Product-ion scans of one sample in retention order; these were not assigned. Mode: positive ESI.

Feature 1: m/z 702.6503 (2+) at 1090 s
385.3289 100
384.3256 80
402.3556 46
401.3521 39
105.0698 37
358.3095 26
131.0854 22
117.0697 21
356.3026 14
666.6000 13

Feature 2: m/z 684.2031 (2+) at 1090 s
359.0280 100
384.3255 79
382.3862 59
91.0573 54
100.1120 51
647.6353 49
105.0697 48
383.3902 41
239.0943 37
167.0551 30

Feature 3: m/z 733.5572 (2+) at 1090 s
184.0735 100
385.3282 56
105.0698 43
384.3273 34
388.3458 32
387.3427 26
386.3345 25
364.2820 21
402.3547 21
117.0699 14

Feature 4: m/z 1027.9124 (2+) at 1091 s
384.3244 100
401.3518 54
665.5961 38
355.2976 16
105.0699 12
131.0853 8
117.0697 7
385.3290 6
367.2964 5
1040.5911 5

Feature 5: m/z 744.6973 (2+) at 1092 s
184.0732 100
384.3253 35
386.3405 35
105.0698 27
414.3731 18
401.3526 18
60.0808 7
131.0854 6
403.3680 6
355.2986 6

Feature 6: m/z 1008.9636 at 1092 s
645.6277 100
381.3832 98
100.1120 30
364.3565 27
707.5917 7
708.5931 4
117.1384 3

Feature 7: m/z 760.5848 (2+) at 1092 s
184.0732 100
384.3251 16
415.3761 12
105.0699 12
401.3516 10
416.3785 8
385.3285 7
86.0963 7
414.3713 4
386.3328 3

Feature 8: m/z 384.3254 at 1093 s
384.3258 100
103.0755 85
59.0493 80
73.0284 74
190.0523 37
256.1735 36
271.9411 34
51.9028 24

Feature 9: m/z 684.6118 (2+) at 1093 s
385.3282 100
359.0280 66
384.3250 65
105.0697 52
91.0574 33
383.3897 30
131.0854 27
648.6324 26
382.3861 26
117.0697 25

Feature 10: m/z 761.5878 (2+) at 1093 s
184.0732 100
185.0768 12
86.0963 8
124.9998 3

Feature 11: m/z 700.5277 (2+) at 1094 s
337.2731 100
95.0855 33
81.0698 28
384.3253 23
105.0699 23
69.0699 22
364.2598 22
67.0543 19
121.1012 18
109.1010 18

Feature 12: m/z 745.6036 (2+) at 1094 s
184.0731 100
86.0962 8
185.0767 7
384.3258 5
105.0697 5
385.3296 4
401.3528 4
387.3442 3

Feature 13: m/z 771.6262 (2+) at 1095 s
184.0732 100
86.0962 7
124.9996 4
185.0768 3

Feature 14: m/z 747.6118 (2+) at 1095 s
184.0732 100
385.3286 29
384.3256 24
402.3554 17
401.3513 13
666.6002 9
105.0698 8
86.0963 7
131.0853 6
117.0697 5

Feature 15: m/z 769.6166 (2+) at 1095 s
184.0732 100
86.0963 7
185.0767 4

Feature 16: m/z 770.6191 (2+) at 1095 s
184.0732 100
86.0963 8
185.0768 6
124.9996 3

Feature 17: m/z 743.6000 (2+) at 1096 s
184.0731 100
86.0963 8
185.0767 5
124.9998 4

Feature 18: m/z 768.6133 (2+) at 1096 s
184.0732 100
86.0963 8
185.0765 5

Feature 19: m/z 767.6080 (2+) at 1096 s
184.0732 100
86.0963 8
185.0767 5
124.9996 3

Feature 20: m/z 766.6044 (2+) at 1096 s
184.0732 100
86.0963 8
185.0768 8
124.9996 3

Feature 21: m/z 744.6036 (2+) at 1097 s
184.0732 100
86.0963 8
185.0768 4
386.3418 3

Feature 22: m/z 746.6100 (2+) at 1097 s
184.0732 100
384.3253 77
401.3517 44
105.0698 14
665.5959 11
355.2990 11
131.0853 10
117.0698 8
185.0767 7
86.0963 7

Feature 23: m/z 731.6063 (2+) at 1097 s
184.0732 100
387.3445 23
386.3414 20
105.0698 15
385.3291 13
384.3258 10
86.0963 7
402.3557 6
404.3708 5
401.3520 5

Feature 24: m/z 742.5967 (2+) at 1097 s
184.0732 100
86.0962 7
124.9997 4
185.0765 3

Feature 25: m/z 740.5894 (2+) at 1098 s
184.0732 100
86.0963 7
185.0767 4

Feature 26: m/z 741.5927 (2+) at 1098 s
184.0732 100
86.0964 7
185.0767 5
124.9997 3

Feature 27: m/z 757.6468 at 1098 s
184.0732 100
86.0964 8
185.0766 4
124.9997 3

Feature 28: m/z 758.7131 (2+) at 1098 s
184.0732 100
414.3724 33
384.3256 19
105.0698 15
185.0770 10
401.3527 9
431.3987 8
86.0964 7
74.0964 5
131.0852 3

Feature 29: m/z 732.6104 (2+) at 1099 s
184.0732 100
185.0768 13
387.3444 10
384.3253 9
86.0963 8
105.0697 8
386.3367 7
401.3510 6
388.3467 5
385.3289 5

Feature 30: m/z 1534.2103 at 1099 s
184.0732 100
185.0766 7
124.9997 6

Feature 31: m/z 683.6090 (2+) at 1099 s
384.3255 100
647.6347 81
382.3866 76
100.1119 53
383.3893 50
381.3831 37
105.0699 34
401.3523 32
131.0855 19
365.3595 19

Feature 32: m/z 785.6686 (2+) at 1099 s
184.0732 100
86.0963 11
146.9816 5
185.0768 5
124.9997 4

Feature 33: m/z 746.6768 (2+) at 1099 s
184.0732 100
384.3250 39
401.3519 22
105.0698 7
86.0963 7
185.0767 7
665.5958 7
131.0853 6
355.2989 5
117.0696 4

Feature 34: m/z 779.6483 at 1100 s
184.0731 100
86.0963 9
185.0769 6
124.9997 3

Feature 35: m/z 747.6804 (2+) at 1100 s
184.0732 100
385.3287 13
384.3253 9
86.0963 7
402.3552 6
401.3519 4
185.0767 4
105.0698 4
666.5992 3

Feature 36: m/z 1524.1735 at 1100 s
184.0731 100
124.9997 6
185.0766 6

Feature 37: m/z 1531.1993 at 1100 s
184.0732 100
124.9998 6
185.0764 5

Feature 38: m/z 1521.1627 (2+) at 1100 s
184.0732 100
185.0765 5
124.9996 5
761.5863 3

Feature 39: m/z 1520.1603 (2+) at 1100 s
184.0730 100
760.5818 6
124.9996 5

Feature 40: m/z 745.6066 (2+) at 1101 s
184.0732 100
86.0962 9
185.0767 6
124.9997 4

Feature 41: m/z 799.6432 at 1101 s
184.0732 100
86.0962 9
185.0769 4
124.9998 3

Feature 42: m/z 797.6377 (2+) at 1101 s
184.0732 100
86.0963 8
185.0768 4
124.9998 3
656.5491 3

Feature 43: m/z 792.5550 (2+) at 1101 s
184.0732 100
185.0768 14
86.0963 9
651.5326 5
124.9995 3
186.0781 3

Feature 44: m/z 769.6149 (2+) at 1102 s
184.0732 100
86.0963 7
185.0767 4
124.9996 3

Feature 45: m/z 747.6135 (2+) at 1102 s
184.0732 100
385.3287 22
384.3254 19
402.3559 11
401.3522 8
86.0964 8
105.0698 6
666.5976 5
131.0853 5
185.0767 4

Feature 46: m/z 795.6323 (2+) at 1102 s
184.0732 100
86.0964 8
654.5421 6
185.0771 5
124.9997 3

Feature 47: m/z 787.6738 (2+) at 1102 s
184.0732 100
185.0768 12
86.0963 8
124.9997 3

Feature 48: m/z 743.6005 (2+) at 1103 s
184.0732 100
86.0963 7
185.0767 5

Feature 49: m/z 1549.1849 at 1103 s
184.0732 100
124.9997 4
185.0766 3

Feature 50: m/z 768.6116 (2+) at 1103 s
184.0732 100
86.0964 8
185.0769 4
124.9998 3

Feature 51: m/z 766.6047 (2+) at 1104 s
184.0732 100
86.0963 8
185.0768 6
124.9996 3

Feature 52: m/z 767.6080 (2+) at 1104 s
184.0733 100
86.0963 8
185.0769 6
124.9998 4

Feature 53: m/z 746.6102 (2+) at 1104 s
384.3254 100
184.0732 59
401.3519 58
105.0697 22
131.0854 17
665.5978 16
355.2984 14
117.0698 10
145.1009 6
367.2986 5

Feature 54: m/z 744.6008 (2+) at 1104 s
184.0732 100
603.5338 16
386.3416 8
86.0964 7
384.3246 7
95.0853 5
105.0697 5
83.0854 4
185.0773 4
81.0698 4

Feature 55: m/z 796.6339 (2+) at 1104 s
184.0731 100
86.0963 8
185.0763 6

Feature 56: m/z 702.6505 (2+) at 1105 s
385.3289 100
384.3254 81
402.3553 46
105.0697 41
401.3518 38
131.0854 26
117.0698 18
358.3105 18
356.3022 16
666.6022 12

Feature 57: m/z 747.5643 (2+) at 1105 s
184.0732 100
385.3288 71
384.3257 60
606.5449 36
402.3558 34
401.3517 29
105.0698 18
666.5991 18
131.0852 14
117.0697 12

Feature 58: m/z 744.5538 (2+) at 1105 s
184.0732 100
603.5336 44
386.3410 14
95.0854 13
384.3240 11
81.0698 10
69.0699 9
83.0854 9
109.1009 8
86.0964 8

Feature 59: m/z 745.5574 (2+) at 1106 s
184.0733 100
604.5370 38
81.0698 9
95.0855 9
69.0698 8
86.0963 7
384.3264 7
83.0855 7
97.1012 6
109.1012 6

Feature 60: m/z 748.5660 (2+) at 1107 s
184.0732 100
607.5471 46
385.3286 29
402.3554 17
384.3261 16
386.3315 16
95.0855 11
69.0698 10
403.3593 9
83.0854 9

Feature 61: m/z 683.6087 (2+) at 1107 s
384.3256 100
647.6352 89
382.3867 82
383.3897 59
100.1120 57
381.3831 45
105.0698 31
401.3519 29
131.0856 21
365.3617 19

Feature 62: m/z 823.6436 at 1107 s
184.0732 100
86.0963 8
185.0766 5

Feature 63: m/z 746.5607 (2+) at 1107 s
384.3254 100
401.3522 54
184.0733 18
105.0698 15
665.5964 14
355.2981 13
131.0854 13
117.0698 11
605.5411 7
145.1009 5

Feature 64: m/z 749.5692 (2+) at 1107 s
184.0732 100
608.5504 39
95.0854 8
69.0700 8
81.0698 7
86.0962 6
386.3314 6
385.3273 6
83.0855 5
67.0542 5

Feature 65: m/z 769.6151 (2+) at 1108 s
184.0732 100
86.0963 7
185.0768 4
124.9996 4

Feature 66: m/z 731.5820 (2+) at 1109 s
387.3446 100
386.3412 86
105.0698 68
385.3288 54
384.3255 45
184.0732 27
402.3551 27
401.3518 23
404.3714 23
590.5629 20

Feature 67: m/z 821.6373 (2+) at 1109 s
184.0733 100
86.0963 9
185.0767 5

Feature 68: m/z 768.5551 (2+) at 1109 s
184.0732 100
341.3047 14
627.5334 10
86.0963 7
95.0854 4
185.0764 4
57.0701 4
81.0698 3
71.0856 3

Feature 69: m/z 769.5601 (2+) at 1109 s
184.0732 100
86.0963 7
185.0766 5
628.5368 4
124.9995 3
341.3042 3

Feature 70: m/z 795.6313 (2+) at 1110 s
184.0732 100
86.0962 8
185.0770 6
111.0914 5
124.9996 4

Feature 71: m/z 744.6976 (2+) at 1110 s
603.5342 100
184.0733 33
95.0855 25
83.0854 22
69.0699 22
81.0698 21
265.2522 17
121.1011 17
109.1011 16
97.1011 16

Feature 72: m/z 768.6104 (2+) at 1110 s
184.0732 100
341.3045 26
627.5335 20
95.0854 10
57.0701 9
86.0963 8
71.0855 8
81.0699 7
91.0541 7
85.1011 6

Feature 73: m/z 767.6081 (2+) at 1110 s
184.0733 100
86.0963 7
185.0770 5
124.9996 3

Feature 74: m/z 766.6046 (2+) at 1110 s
184.0732 100
86.0963 7
185.0766 7
124.9998 3

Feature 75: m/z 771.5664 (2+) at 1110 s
184.0732 100
86.0964 7
344.3149 5
185.0766 4
630.5455 4
124.9995 4

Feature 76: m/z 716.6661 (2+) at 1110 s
386.3409 100
384.3255 71
105.0698 59
401.3523 28
184.0730 27
403.3671 23
667.6082 10
355.2988 9
131.0855 9
117.0700 8

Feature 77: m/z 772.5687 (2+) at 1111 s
184.0732 100
185.0766 8
86.0963 7
631.5472 4
344.3155 3

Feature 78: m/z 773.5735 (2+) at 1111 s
184.0733 100
86.0963 7
185.0767 4

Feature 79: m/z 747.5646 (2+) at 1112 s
606.5439 100
385.3289 85
384.3254 69
402.3554 39
401.3521 36
184.0733 35
95.0855 29
105.0698 28
69.0699 25
81.0698 23

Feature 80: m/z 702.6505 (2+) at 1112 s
385.3289 100
384.3254 77
402.3551 41
105.0698 41
401.3524 36
131.0855 26
117.0699 19
358.3101 17
356.3016 14
666.6007 12

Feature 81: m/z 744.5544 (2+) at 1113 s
603.5342 100
184.0734 37
95.0854 29
83.0855 22
69.0699 20
81.0699 20
386.3413 19
97.1011 17
67.0541 16
121.1012 15

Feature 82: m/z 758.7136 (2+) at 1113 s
184.0733 100
414.3723 70
384.3254 38
74.0964 31
105.0699 30
401.3511 18
431.3980 15
386.3396 11
86.0964 9
122.0963 8

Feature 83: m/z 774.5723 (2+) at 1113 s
184.0733 100
185.0770 7
86.0964 7
633.5561 4
124.9996 4
74.0963 3

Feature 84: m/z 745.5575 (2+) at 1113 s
604.5374 100
184.0732 83
95.0854 23
81.0699 20
83.0855 18
387.3447 17
384.3255 16
97.1012 16
69.0698 15
67.0542 13

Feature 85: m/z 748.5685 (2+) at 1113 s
184.0732 100
607.5479 36
385.3289 33
386.3322 20
402.3554 18
384.3256 16
403.3585 11
401.3510 9
95.0855 9
83.0855 9

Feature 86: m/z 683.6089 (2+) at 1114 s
384.3254 100
647.6348 84
382.3864 80
383.3900 62
100.1120 60
381.3830 38
105.0698 34
401.3525 26
131.0854 24
365.3606 19

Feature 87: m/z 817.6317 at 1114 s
184.0733 100
86.0963 8
185.0770 6
124.9997 3

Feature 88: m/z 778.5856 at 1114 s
184.0733 100
185.0769 14
351.3384 10
86.0964 7
637.5666 7
124.9996 4

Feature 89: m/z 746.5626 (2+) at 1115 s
384.3253 100
401.3518 56
105.0697 18
355.2987 16
665.5971 16
131.0852 15
117.0696 12
184.0731 8
145.1012 6
367.2992 5

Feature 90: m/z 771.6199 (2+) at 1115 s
184.0732 100
344.3145 20
630.5433 16
86.0964 8
95.0853 8
57.0701 7
71.0855 7
185.0766 6
81.0698 6
119.0855 5

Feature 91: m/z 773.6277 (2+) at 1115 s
184.0732 100
86.0963 7
632.5522 7
346.3215 6
185.0768 4

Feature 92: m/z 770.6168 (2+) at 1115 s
184.0733 100
629.5410 15
343.3115 10
86.0964 8
341.3047 8
342.3074 7
185.0766 7
71.0855 7
95.0854 6
57.0700 6

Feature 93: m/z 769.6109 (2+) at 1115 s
184.0732 100
628.5363 52
342.3078 40
341.3044 38
57.0701 24
95.0854 24
71.0854 21
81.0697 18
85.1011 16
119.0853 16

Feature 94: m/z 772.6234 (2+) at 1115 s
184.0732 100
631.5474 12
185.0769 10
344.3144 8
345.3181 7
86.0963 7
57.0701 5
95.0853 4
81.0698 4
91.0542 3

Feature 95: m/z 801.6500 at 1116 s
184.0732 100
86.0963 7
185.0768 4

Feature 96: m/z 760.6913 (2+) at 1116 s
184.0732 100
86.0963 8
124.9998 3

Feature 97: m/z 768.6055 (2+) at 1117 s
341.3044 100
184.0732 89
627.5333 72
95.0854 37
57.0700 34
71.0855 30
81.0698 27
91.0540 24
119.0854 23
85.1011 22

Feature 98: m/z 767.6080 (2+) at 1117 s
184.0733 100
86.0962 7
185.0764 6
124.9996 4

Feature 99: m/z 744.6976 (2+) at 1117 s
603.5335 100
184.0732 94
386.3410 84
384.3254 64
105.0697 45
401.3521 30
95.0854 24
69.0699 22
81.0697 21
403.3665 20

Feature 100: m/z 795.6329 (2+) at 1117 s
184.0733 100
86.0964 8
111.0918 7
185.0766 6
654.5535 4
610.5661 4
124.9998 3

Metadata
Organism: Homo sapiens
Mass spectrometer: Thermo Q Exactive Orbitrap
Preparation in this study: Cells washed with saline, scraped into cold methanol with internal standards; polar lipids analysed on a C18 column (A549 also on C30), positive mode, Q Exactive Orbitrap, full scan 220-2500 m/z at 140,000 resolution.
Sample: material: lung cancer cells; time: 24 hours; method: reversed phase C30, positive mode; strain: A549; genotype: wild type
Dataset: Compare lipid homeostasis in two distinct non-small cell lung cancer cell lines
